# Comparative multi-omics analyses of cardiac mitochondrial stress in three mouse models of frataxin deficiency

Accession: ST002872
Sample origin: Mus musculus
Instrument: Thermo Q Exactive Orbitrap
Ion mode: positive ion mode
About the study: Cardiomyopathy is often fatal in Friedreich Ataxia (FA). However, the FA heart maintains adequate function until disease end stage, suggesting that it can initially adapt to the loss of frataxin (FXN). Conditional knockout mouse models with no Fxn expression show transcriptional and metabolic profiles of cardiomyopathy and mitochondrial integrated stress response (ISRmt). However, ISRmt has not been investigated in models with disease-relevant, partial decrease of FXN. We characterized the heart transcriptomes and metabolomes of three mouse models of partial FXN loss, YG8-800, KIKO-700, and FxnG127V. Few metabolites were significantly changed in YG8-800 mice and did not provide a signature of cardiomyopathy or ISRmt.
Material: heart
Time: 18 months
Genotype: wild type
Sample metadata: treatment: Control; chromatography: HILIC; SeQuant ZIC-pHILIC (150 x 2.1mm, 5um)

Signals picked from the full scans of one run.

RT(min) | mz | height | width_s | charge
12.81 | 191.102 | 3.3e4 | 8 | -
12.81 | 204.147 | 3.0e4 | 11 | -
12.81 | 478.959 | 2.9e4 | 19 | -
12.83 | 298.992 | 1.3e5 | 18 | -
12.83 | 277.111 | 8.9e4 | 15 | -
12.83 | 502.917 | 6.5e4 | 23 | -
12.83 | 566.994 | 6.2e4 | 14 | -
12.83 | 387.127 | 3.9e4 | 20 | -
12.85 | 151.625 | 8.4e4 | 18 | -
12.85 | 229.058 | 4.4e4 | 14 | -
12.87 | 366.080 | 6.0e4 | 16 | -
12.87 | 132.083 | 3.1e4 | 54 | -
12.89 | 301.152 | 4.9e5 | 13 | 1
12.89 | 521.066 | 4.4e5 | 14 | 1
12.89 | 127.039 | 1.1e5 | 19 | -
12.89 | 266.042 | 1.0e5 | 10 | -
12.89 | 284.052 | 6.5e4 | 19 | -
12.89 | 245.030 | 6.5e4 | 16 | -
12.89 | 364.100 | 5.3e4 | 15 | -
12.89 | 131.081 | 5.1e4 | 382 | -
12.89 | 289.114 | 3.2e4 | 18 | -
12.91 | 543.048 | 2.4e5 | 16 | 1
12.91 | 243.074 | 2.2e5 | 20 | -
12.91 | 402.977 | 1.0e5 | 18 | -
12.91 | 565.030 | 5.2e4 | 13 | -
12.91 | 285.023 | 3.8e4 | 20 | -
12.93 | 631.149 | 1.3e5 | 11 | 1
12.95 | 716.179 | 2.5e5 | 15 | 1
12.95 | 494.106 | 3.2e4 | 15 | -
12.98 | 358.593 | 1.1e5 | 17 | 2
12.98 | 292.102 | 6.9e4 | 12 | -
12.98 | 237.015 | 3.3e4 | 9 | -
13.00 | 273.036 | 8.2e4 | 13 | -
13.00 | 132.071 | 7.7e4 | 66 | -
13.00 | 219.005 | 5.1e4 | 13 | -
13.00 | 313.029 | 5.1e4 | 10 | -
13.02 | 136.056 | 3.1e4 | 18 | -
13.04 | 484.604 | 1.2e5 | 14 | 2
13.04 | 460.823 | 6.9e4 | 13 | -
13.06 | 416.872 | 1.2e5 | 37 | -
13.06 | 414.883 | 6.8e4 | 40 | -
13.06 | 305.080 | 6.4e4 | 17 | -
13.06 | 380.111 | 5.2e4 | 13 | -
13.06 | 338.901 | 4.2e4 | 18 | -
13.06 | 168.077 | 3.6e4 | 87 | -
13.08 | 427.095 | 8.1e4 | 12 | -
13.10 | 142.948 | 2.4e5 | 19 | -
13.10 | 358.875 | 1.2e5 | 17 | -
13.10 | 240.925 | 1.2e5 | 18 | -
13.10 | 262.906 | 9.2e4 | 18 | -
13.10 | 183.974 | 7.3e4 | 20 | -
13.10 | 380.857 | 7.2e4 | 15 | -
13.10 | 357.933 | 4.4e4 | 42 | -
13.10 | 394.091 | 3.4e4 | 12 | -
13.13 | 119.089 | 1.4e5 | 409 | -
13.13 | 330.072 | 1.1e5 | 25 | 1
13.13 | 438.854 | 4.4e4 | 15 | -
13.13 | 76.076 | 3.4e4 | 83 | -
13.13 | 460.837 | 3.0e4 | 15 | -
13.15 | 478.835 | 3.4e4 | 13 | -
13.17 | 148.004 | 2.9e4 | 18 | -
13.19 | 688.137 | 1.5e5 | 14 | 1
13.19 | 375.223 | 5.1e4 | 11 | -
13.19 | 360.139 | 3.7e4 | 24 | -
13.19 | 198.027 | 3.4e4 | 9 | -
13.21 | 159.076 | 5.9e4 | 15 | -
13.21 | 188.115 | 5.6e4 | 13 | -
13.21 | 72.081 | 3.3e4 | 390 | -
13.23 | 234.077 | 2.9e5 | 22 | -
13.23 | 506.005 | 3.6e4 | 8 | -
13.25 | 305.000 | 5.7e4 | 11 | -
13.25 | 408.106 | 4.5e4 | 11 | -
13.25 | 178.992 | 3.3e4 | 9 | -
13.27 | 386.046 | 3.4e5 | 9 | 1
13.27 | 255.097 | 3.2e5 | 29 | 1
13.27 | 402.977 | 7.0e4 | 9 | -
13.27 | 209.128 | 6.7e4 | 12 | -
13.27 | 241.154 | 6.4e4 | 329 | -
13.27 | 589.043 | 4.0e4 | 19 | -
13.27 | 417.161 | 3.0e4 | 7 | -
13.29 | 369.249 | 2.3e5 | 19 | -
13.29 | 646.076 | 8.2e4 | 10 | -
13.29 | 185.128 | 5.6e4 | 28 | -
13.29 | 727.123 | 5.1e4 | 9 | -
13.29 | 298.993 | 4.7e4 | 14 | -
13.32 | 559.157 | 6.4e4 | 93 | -
13.32 | 565.030 | 3.3e4 | 10 | -
13.32 | 263.088 | 3.2e4 | 16 | -
13.34 | 366.096 | 2.5e5 | 12 | 1
13.34 | 624.094 | 2.5e5 | 10 | 1
13.36 | 152.056 | 5.0e5 | 12 | 1
13.36 | 543.048 | 1.8e5 | 11 | 1
13.36 | 871.060 | 1.2e5 | 10 | 1
13.36 | 781.095 | 4.8e4 | 9 | -
13.36 | 370.253 | 4.6e4 | 20 | -
13.36 | 136.057 | 3.7e4 | 17 | -
13.36 | 154.086 | 3.0e4 | 92 | -
13.38 | 98.984 | 3.3e5 | 11 | -
13.38 | 168.065 | 7.5e4 | 12 | -
13.38 | 665.038 | 6.1e4 | 16 | -
13.38 | 827.090 | 4.2e4 | 11 | -
13.38 | 189.150 | 4.1e4 | 7 | -
13.38 | 212.078 | 3.2e4 | 12 | -
13.40 | 140.010 | 4.3e5 | 9 | -
13.40 | 284.052 | 3.5e5 | 11 | -
13.40 | 260.052 | 2.5e5 | 10 | 1
13.40 | 109.028 | 9.9e4 | 11 | -
13.40 | 242.042 | 7.6e4 | 11 | -
13.40 | 503.055 | 5.8e4 | 9 | -
13.40 | 400.244 | 5.1e4 | 105 | -
13.40 | 352.045 | 3.9e4 | 9 | -
13.40 | 136.075 | 3.5e4 | 335 | -
13.42 | 266.042 | 2.1e5 | 11 | 1
13.42 | 790.010 | 1.4e5 | 12 | 1
13.42 | 302.063 | 9.3e4 | 10 | -
13.42 | 396.091 | 8.9e4 | 10 | -
13.42 | 212.104 | 8.2e4 | 36 | -
13.42 | 538.082 | 5.8e4 | 11 | -
13.42 | 248.031 | 4.2e4 | 12 | -
13.42 | 472.124 | 4.2e4 | 12 | -
13.42 | 567.061 | 3.4e4 | 12 | -
13.44 | 529.971 | 4.5e5 | 11 | 1
13.44 | 546.998 | 1.5e5 | 15 | 1
13.44 | 359.084 | 1.4e5 | 15 | 1
13.44 | 215.094 | 6.2e4 | 29 | -
13.44 | 383.217 | 5.0e4 | 44 | -
13.44 | 589.009 | 4.6e4 | 14 | -
13.44 | 887.978 | 3.2e4 | 14 | -
13.46 | 206.077 | 3.3e5 | 21 | -
13.46 | 212.091 | 2.7e5 | 7 | -
13.46 | 212.105 | 1.0e5 | 25 | -
13.46 | 181.028 | 8.5e4 | 19 | -
13.46 | 225.071 | 8.0e4 | 24 | -
13.46 | 183.061 | 7.6e4 | 16 | -
13.46 | 208.075 | 5.9e4 | 16 | -
13.46 | 298.187 | 5.5e4 | 21 | -
13.46 | 222.055 | 5.2e4 | 16 | -
13.46 | 124.024 | 4.7e4 | 14 | -
13.46 | 248.090 | 4.3e4 | 15 | -
13.46 | 351.068 | 4.1e4 | 12 | -
13.46 | 166.053 | 4.1e4 | 11 | -
13.46 | 362.084 | 3.8e4 | 9 | -
13.48 | 627.947 | 1.5e5 | 19 | 1
13.48 | 589.991 | 6.2e4 | 16 | -
13.48 | 631.018 | 4.5e4 | 11 | -
13.48 | 190.157 | 4.1e4 | 15 | -
13.48 | 551.952 | 3.2e4 | 14 | -
13.48 | 371.084 | 3.1e4 | 12 | -
13.50 | 168.069 | 5.1e4 | 26 | -
13.50 | 136.056 | 4.8e4 | 29 | -
13.50 | 189.151 | 4.5e4 | 16 | -
13.50 | 719.089 | 3.9e4 | 22 | -
13.50 | 868.137 | 3.3e4 | 14 | -
13.50 | 419.035 | 3.1e4 | 9 | -
13.50 | 357.226 | 3.0e4 | 24 | -
13.52 | 205.154 | 9.6e4 | 16 | -
13.52 | 205.082 | 8.6e4 | 21 | -
13.52 | 248.087 | 6.1e4 | 7 | -
13.52 | 333.057 | 4.6e4 | 12 | -
13.52 | 228.170 | 3.3e4 | 25 | -
13.54 | 372.544 | 1.1e5 | 13 | 2
13.54 | 605.978 | 7.8e4 | 24 | -
13.54 | 144.138 | 5.8e4 | 21 | -
13.54 | 132.084 | 4.0e4 | 5 | -
13.54 | 343.164 | 3.6e4 | 23 | -
13.54 | 196.080 | 3.5e4 | 30 | -
13.56 | 212.087 | 1.2e5 | 31 | -
13.56 | 627.200 | 8.0e4 | 14 | 1
13.58 | 529.986 | 4.4e5 | 25 | -
13.58 | 175.144 | 5.7e4 | 18 | -
13.58 | 82.674 | 5.3e4 | 13 | -
13.58 | 224.139 | 5.2e4 | 18 | -
13.58 | 302.053 | 4.8e4 | 13 | -
13.58 | 423.182 | 3.4e4 | 18 | -
13.58 | 97.028 | 3.2e4 | 20 | -
13.60 | 458.181 | 1.4e5 | 28 | 1
13.60 | 912.003 | 8.8e4 | 14 | 1
13.60 | 248.090 | 4.8e4 | 31 | -
13.60 | 725.924 | 4.6e4 | 30 | -
13.60 | 933.985 | 3.4e4 | 13 | -
13.63 | 347.149 | 1.6e5 | 28 | -
13.63 | 164.056 | 1.4e5 | 38 | -
13.63 | 766.063 | 8.3e4 | 13 | 1
13.63 | 136.066 | 3.9e4 | 45 | -
13.65 | 234.087 | 2.8e5 | 15 | -
13.65 | 426.991 | 1.7e5 | 14 | 1
13.65 | 410.086 | 4.8e4 | 11 | -
13.65 | 566.077 | 4.6e4 | 13 | -
13.65 | 277.102 | 4.5e4 | 13 | -
13.67 | 530.989 | 5.4e4 | 22 | -
13.67 | 448.973 | 3.7e4 | 13 | -
13.69 | 551.967 | 4.7e4 | 18 | -
13.71 | 340.080 | 1.3e5 | 24 | -
13.71 | 290.098 | 7.4e4 | 19 | -
13.73 | 450.018 | 4.8e4 | 19 | -
13.73 | 252.993 | 3.5e4 | 12 | -
13.75 | 348.139 | 7.8e4 | 10 | -
13.75 | 136.056 | 5.4e4 | 45 | -
13.75 | 176.037 | 4.1e4 | 10 | -
13.78 | 263.087 | 1.5e5 | 12 | 1
